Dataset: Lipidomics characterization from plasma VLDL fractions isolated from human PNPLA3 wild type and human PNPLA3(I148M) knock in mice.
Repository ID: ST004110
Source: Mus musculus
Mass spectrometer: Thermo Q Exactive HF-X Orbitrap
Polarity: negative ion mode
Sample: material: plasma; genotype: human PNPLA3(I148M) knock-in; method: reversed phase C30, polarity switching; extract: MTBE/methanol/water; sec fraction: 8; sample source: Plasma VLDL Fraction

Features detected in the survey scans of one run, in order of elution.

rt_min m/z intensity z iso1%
15.07 237.076 8.1e4 - -
15.07 484.955 7.4e4 - -
15.07 814.602 7.3e4 - -
15.07 203.060 6.2e4 - -
15.09 287.069 6.8e4 - -
15.09 249.214 6.3e4 - -
15.10 235.919 8.0e4 - -
15.10 290.119 7.9e4 - -
15.10 231.110 6.1e4 - -
15.10 229.108 4.4e4 - -
15.12 243.060 1.1e5 - -
15.13 550.880 8.4e4 - -
15.13 357.153 7.2e4 - -
15.13 482.957 6.9e4 - -
15.15 224.869 1.4e5 - -
15.15 250.160 8.8e4 - -
15.15 554.874 8.8e4 - -
15.15 312.911 8.7e4 - -
15.15 208.072 8.0e4 - -
15.15 225.897 7.1e4 - -
15.15 590.897 5.0e4 - -
15.16 216.118 8.0e4 - -
15.16 640.810 7.6e4 - -
15.18 455.152 6.4e4 - -
15.18 540.857 6.2e4 - -
15.19 425.400 9.4e4 - -
15.21 355.087 7.7e4 - -
15.21 372.127 7.5e4 - -
15.21 399.960 6.7e4 - -
15.21 731.623 6.5e4 - -
15.21 642.807 5.3e4 - -
15.22 300.082 6.1e4 - -
15.22 455.411 5.8e4 - -
15.24 654.826 1.5e5 - -
15.24 317.097 9.1e4 - -
15.24 770.961 9.0e4 - -
15.25 550.945 8.0e4 - -
15.25 247.795 7.9e4 - -
15.25 228.982 5.1e4 - -
15.27 552.943 6.4e4 - -
15.28 212.988 5.4e4 - -
15.29 203.060 7.3e4 - -
15.31 346.997 7.8e4 - -
15.31 536.864 7.8e4 - -
15.32 228.905 1.6e5 - -
15.32 249.964 1.3e5 - -
15.32 350.867 9.6e4 - -
15.32 455.152 6.6e4 - -
15.32 259.936 6.1e4 - -
15.34 238.008 9.8e4 - -
15.34 239.903 8.1e4 - -
15.34 701.584 7.0e4 - -
15.34 500.907 6.2e4 - -
15.34 582.909 5.5e4 - -
15.35 602.854 5.0e4 - -
15.37 209.926 6.6e4 - -
15.37 209.154 6.5e4 - -
15.37 212.965 6.0e4 - -
15.37 292.090 5.9e4 - -
15.38 287.069 9.3e4 - -
15.38 329.158 7.1e4 - -
15.38 290.119 6.9e4 - -
15.40 249.118 9.7e4 - -
15.40 554.874 9.6e4 - -
15.40 455.412 7.0e4 - -
15.40 652.830 6.9e4 - -
15.40 709.647 6.4e4 - -
15.41 249.964 1.2e5 - -
15.41 250.160 9.1e4 - -
15.41 514.920 6.4e4 - -
15.43 472.936 7.1e4 - -
15.43 259.936 6.7e4 - -
15.44 218.078 9.3e4 - -
15.44 325.184 7.6e4 - -
15.44 247.795 7.4e4 - -
15.46 357.153 6.5e4 - -
15.49 371.902 9.9e4 - -
15.49 237.076 7.1e4 - -
15.49 439.889 5.1e4 - -
15.50 224.868 1.1e5 - -
15.50 231.110 7.9e4 - -
15.52 228.905 7.8e4 - -
15.52 624.860 7.0e4 - -
15.52 536.864 6.1e4 - -
15.52 216.118 4.8e4 - -
15.53 355.087 8.7e4 - -
15.53 701.585 7.2e4 - -
15.54 248.730 1.3e5 - -
15.54 239.903 8.4e4 - -
15.54 248.928 8.2e4 - -
15.54 762.601 6.7e4 - -
15.54 500.907 6.6e4 - -
15.56 249.117 9.9e4 - -
15.56 690.955 8.3e4 - -
15.56 227.028 7.7e4 - -
15.56 550.880 7.3e4 - -
15.56 396.892 6.5e4 - -
15.57 658.820 6.7e4 - -
15.59 731.622 5.5e4 - -
15.60 550.945 6.1e4 - -
15.62 560.876 1.5e5 - -
15.62 362.941 9.8e4 - -
15.62 369.103 7.5e4 - -
15.62 770.961 6.7e4 - -
15.63 582.909 8.1e4 - -
15.63 358.087 5.1e4 - -
15.65 652.828 8.6e4 - -
15.66 232.932 7.4e4 - -
15.66 534.932 6.0e4 - -
15.66 278.111 5.6e4 - -
15.66 455.411 5.4e4 - -
15.68 355.087 8.2e4 - -
15.68 455.152 6.4e4 - -
15.68 468.451 5.0e4 - -
15.69 482.958 9.6e4 - -
15.69 301.525 6.5e4 - -
15.69 229.107 4.7e4 - -
15.71 471.943 7.9e4 - -
15.71 346.997 6.4e4 - -
15.71 209.927 6.3e4 - -
15.71 414.985 5.8e4 - -
15.72 248.830 1.1e5 - -
15.72 202.918 8.9e4 - -
15.72 540.858 8.8e4 - -
15.72 249.121 8.5e4 - -
15.72 212.965 6.2e4 - -
15.72 590.898 5.9e4 - -
15.74 301.115 8.5e4 - -
15.74 371.901 7.4e4 - -
15.74 236.106 6.1e4 - -
15.74 212.987 4.8e4 - -
15.75 329.158 6.9e4 - -
15.75 231.110 6.4e4 - -
15.77 582.882 1.0e5 - -
15.77 290.119 7.5e4 - -
15.77 467.948 7.0e4 - -
15.78 446.906 1.8e5 - -
15.78 372.127 1.1e5 - -
15.78 443.151 9.2e4 - -
15.78 288.937 9.1e4 - -
15.80 685.589 1.2e5 - -
15.80 814.602 1.1e5 - -
15.80 239.903 7.0e4 - -
15.80 527.466 6.7e4 - -
15.81 304.914 1.2e5 - -
15.81 798.607 1.1e5 - -
15.81 228.905 1.0e5 - -
15.81 753.577 9.8e4 - -
15.81 235.919 8.6e4 - -
15.82 658.819 6.6e4 - -
15.84 224.868 1.2e5 - -
15.84 285.909 9.6e4 - -
15.84 511.474 8.4e4 - -
15.85 484.955 9.6e4 - -
15.85 218.078 7.2e4 - -
15.85 230.097 6.4e4 - -
15.87 425.400 8.1e4 - -
15.87 762.602 6.8e4 - -
15.88 244.107 5.5e4 - -
15.90 616.870 7.3e4 - -
15.90 227.028 7.0e4 - -
15.91 624.860 1.0e5 - -
15.91 357.153 9.1e4 - -
15.93 770.961 8.6e4 - -
15.93 455.152 8.3e4 - -
15.93 393.943 7.3e4 - -
15.93 602.854 6.7e4 - -
15.93 552.942 6.6e4 - -
15.93 456.898 5.6e4 - -
15.94 514.894 1.3e5 - -
15.94 483.443 1.2e5 - -
15.94 209.154 8.1e4 - -
15.94 439.889 6.4e4 - -
15.94 273.120 5.9e4 - -
15.96 536.929 1.1e5 - -
15.96 396.891 9.2e4 - -
15.96 358.086 8.1e4 - -
15.96 690.955 6.5e4 - -
15.96 499.436 6.3e4 - -
15.97 312.911 1.8e5 - -
15.97 350.868 1.4e5 - -
15.97 358.899 1.4e5 - -
15.97 232.932 9.2e4 - -
15.97 514.921 6.9e4 - -
15.97 743.595 6.8e4 - -
15.97 634.881 5.5e4 - -
15.99 538.926 1.2e5 - -
15.99 208.049 4.7e4 - -
16.00 500.907 8.1e4 - -
16.00 288.936 7.3e4 - -
16.02 369.103 9.5e4 - -
16.02 840.946 9.1e4 - -
16.02 550.880 8.0e4 - -
16.02 329.158 7.4e4 - -
16.03 248.827 1.0e5 - -
16.04 228.905 1.3e5 - -
16.04 523.509 7.8e4 - -
16.06 219.098 7.0e4 - -
16.07 443.151 1.0e5 - -
16.07 355.087 8.2e4 - -
16.07 247.795 8.1e4 - -
16.07 218.078 7.7e4 - -
16.09 249.009 1.6e5 - -
16.09 414.125 6.9e4 - -
16.10 439.416 1.4e5 - -
16.10 550.945 8.7e4 - -
16.12 701.585 1.1e5 - -
16.12 555.499 4.4e4 - -
16.13 249.118 9.6e4 - -
16.13 301.115 8.1e4 - -
16.13 610.843 7.5e4 - -
16.15 300.081 8.2e4 - -
16.15 399.960 7.7e4 - -
16.16 224.869 1.3e5 - -
16.16 231.048 7.0e4 - -
16.16 306.919 5.7e4 - -
16.16 762.602 4.8e4 - -
16.18 315.082 7.9e4 - -
16.19 609.558 1.1e5 - -
16.19 677.546 9.9e4 - -
16.21 656.823 1.2e5 - -
16.21 247.983 7.5e4 - -
16.21 562.874 6.3e4 - -
16.21 344.091 5.6e4 - -
16.21 640.810 5.5e4 - -
16.21 427.156 4.9e4 - -
16.22 372.127 8.8e4 - -
16.22 325.184 8.6e4 - -
16.22 590.898 5.5e4 - -
16.22 365.885 5.2e4 - -
16.24 610.842 8.8e4 - -
16.24 209.154 6.5e4 - -
16.24 393.943 6.1e4 - -
16.25 259.936 7.3e4 - -
16.27 248.729 1.1e5 - -
16.27 709.648 7.7e4 - -
16.27 509.494 7.5e4 - -
16.27 244.106 5.9e4 - -
16.27 239.903 5.7e4 - -
16.28 229.051 8.2e4 - -
16.28 209.926 7.2e4 - -
16.29 371.901 7.7e4 - -
16.29 231.110 7.2e4 - -
16.29 413.091 6.6e4 - -
16.29 527.467 5.9e4 - -
16.31 250.160 1.0e5 - -
16.31 232.932 7.5e4 - -
16.31 358.087 5.1e4 - -
16.32 455.151 9.4e4 - -
16.32 507.208 8.6e4 - -
16.34 362.942 7.2e4 - -
16.34 535.936 6.2e4 - -
16.34 325.956 5.5e4 - -
16.35 540.858 8.2e4 - -
16.35 652.829 7.1e4 - -
16.35 690.956 6.2e4 - -
16.38 288.936 7.2e4 - -
16.40 719.586 5.1e4 - -
16.41 709.647 8.8e4 - -
16.43 701.584 7.2e4 - -
16.43 329.158 6.0e4 - -
16.44 280.090 1.0e5 - -
16.44 230.097 7.4e4 - -
16.44 762.603 6.3e4 - -
16.46 414.125 8.4e4 - -
16.46 920.951 7.7e4 - -
16.46 236.106 6.6e4 - -
16.47 239.903 7.5e4 - -
16.47 350.868 7.4e4 - -
16.49 257.939 1.7e5 - -
16.49 244.107 7.5e4 - -
16.49 264.095 5.0e4 - -
16.50 355.087 8.5e4 - -
16.50 555.499 7.1e4 - -
16.51 228.905 1.9e5 - -
16.51 498.785 1.6e5 - -
16.51 688.958 9.6e4 - -
16.53 560.876 1.4e5 - -
16.54 301.115 9.5e4 - -
16.54 292.091 6.9e4 - -
16.54 427.156 5.9e4 - -
16.54 208.049 4.6e4 - -
16.56 701.585 1.1e5 - -
16.56 400.109 5.6e4 - -
16.57 537.526 5.1e4 - -
16.59 224.871 1.5e5 - -
16.59 731.623 9.5e4 - -
16.59 258.917 9.4e4 - -
16.59 203.060 6.7e4 - -
16.60 248.826 8.6e4 - -
16.60 317.966 7.1e4 - -
16.62 386.130 8.2e4 - -
16.62 372.127 6.0e4 - -
16.63 231.048 9.8e4 - -
16.63 539.505 4.7e4 - -
16.65 362.941 1.0e5 - -
16.65 278.111 8.7e4 - -
16.65 467.948 5.7e4 - -
16.66 550.880 1.0e5 - -
16.68 248.932 1.3e5 - -
16.69 523.510 8.1e4 - -
16.69 1029.875 6.6e4 - -
16.69 552.943 6.4e4 - -
16.69 634.882 6.2e4 - -
16.71 285.909 9.7e4 - -
16.72 484.955 9.6e4 - -
16.72 219.098 6.7e4 - -
16.72 266.910 6.2e4 - -
16.74 425.400 7.2e4 - -
16.75 273.121 9.7e4 - -
16.75 640.810 7.1e4 - -
16.75 482.466 6.5e4 - -
16.76 814.601 1.3e5 - -
16.76 770.962 7.2e4 - -
16.76 218.078 6.6e4 - -
16.76 590.898 6.6e4 - -
16.78 232.932 1.0e5 - -
16.78 350.868 8.4e4 - -
16.78 312.911 8.1e4 - -
16.78 550.945 7.2e4 - -
16.79 482.958 8.8e4 - -
16.79 719.587 7.2e4 - -
16.79 247.983 7.1e4 - -
16.81 253.145 9.8e4 - -
16.81 369.103 9.0e4 - -
16.81 249.214 8.6e4 - -
16.81 582.909 7.8e4 - -
16.81 230.098 5.7e4 - -
16.81 427.972 5.5e4 - -
16.82 229.050 1.1e5 - -
16.82 352.854 8.9e4 - -
16.82 439.889 8.6e4 - -
16.84 414.125 9.2e4 - -
16.85 249.117 1.1e5 - -
16.85 290.119 1.0e5 - -
16.85 314.109 6.9e4 - -
16.85 372.127 6.1e4 - -
16.85 260.916 6.1e4 - -
16.85 323.036 5.5e4 - -
16.87 315.082 8.0e4 - -
16.87 262.990 7.2e4 - -
16.88 658.820 6.7e4 - -
16.88 552.943 6.6e4 - -
16.90 500.906 6.2e4 - -
16.90 229.107 5.5e4 - -
16.91 208.073 7.9e4 - -
16.94 537.526 7.1e4 - -
16.94 590.899 6.3e4 - -
16.96 248.729 9.2e4 - -
16.96 209.154 6.7e4 - -
16.96 772.959 6.4e4 - -
16.96 413.091 5.7e4 - -
16.97 540.857 8.7e4 - -
16.98 554.874 1.1e5 - -
16.98 259.936 9.7e4 - -
16.98 228.905 9.7e4 - -
16.98 346.997 7.8e4 - -
16.98 602.853 6.2e4 - -
17.00 301.115 1.1e5 - -
17.00 656.823 1.1e5 - -
17.00 244.107 5.3e4 - -
17.01 399.960 8.0e4 - -
17.01 758.941 7.0e4 - -
17.01 467.948 6.9e4 - -
17.01 237.931 6.5e4 - -
17.01 640.810 6.4e4 - -
17.01 642.807 4.8e4 - -
17.04 248.937 1.5e5 - -
17.04 232.932 1.0e5 - -
17.04 371.901 9.0e4 - -
17.04 238.008 8.6e4 - -
17.04 287.070 8.4e4 - -
17.04 225.897 5.7e4 - -
17.06 467.447 1.8e5 - -
17.06 356.901 1.3e5 - -
17.06 249.010 1.1e5 - -
17.06 624.860 8.1e4 - -
17.07 216.118 8.4e4 - -
17.09 536.864 9.9e4 - -
17.09 294.179 6.1e4 - -
17.10 560.877 1.0e5 - -
17.10 315.082 8.6e4 - -
17.10 329.158 8.2e4 - -
17.10 337.906 8.0e4 - -
17.12 200.919 1.3e5 - -
17.12 317.966 1.0e5 - -
17.12 731.620 9.9e4 - -
17.12 247.795 8.3e4 - -
17.12 209.154 6.6e4 - -
17.12 425.400 6.0e4 - -
17.13 693.653 8.8e4 - -
17.13 427.156 6.9e4 - -
17.13 301.528 6.7e4 - -
17.15 762.603 9.2e4 - -
17.15 218.078 8.4e4 - -
17.15 264.934 6.9e4 - -
17.16 313.047 8.1e4 - -
17.16 540.858 7.5e4 - -
17.18 582.882 8.3e4 - -
17.18 709.647 8.2e4 - -
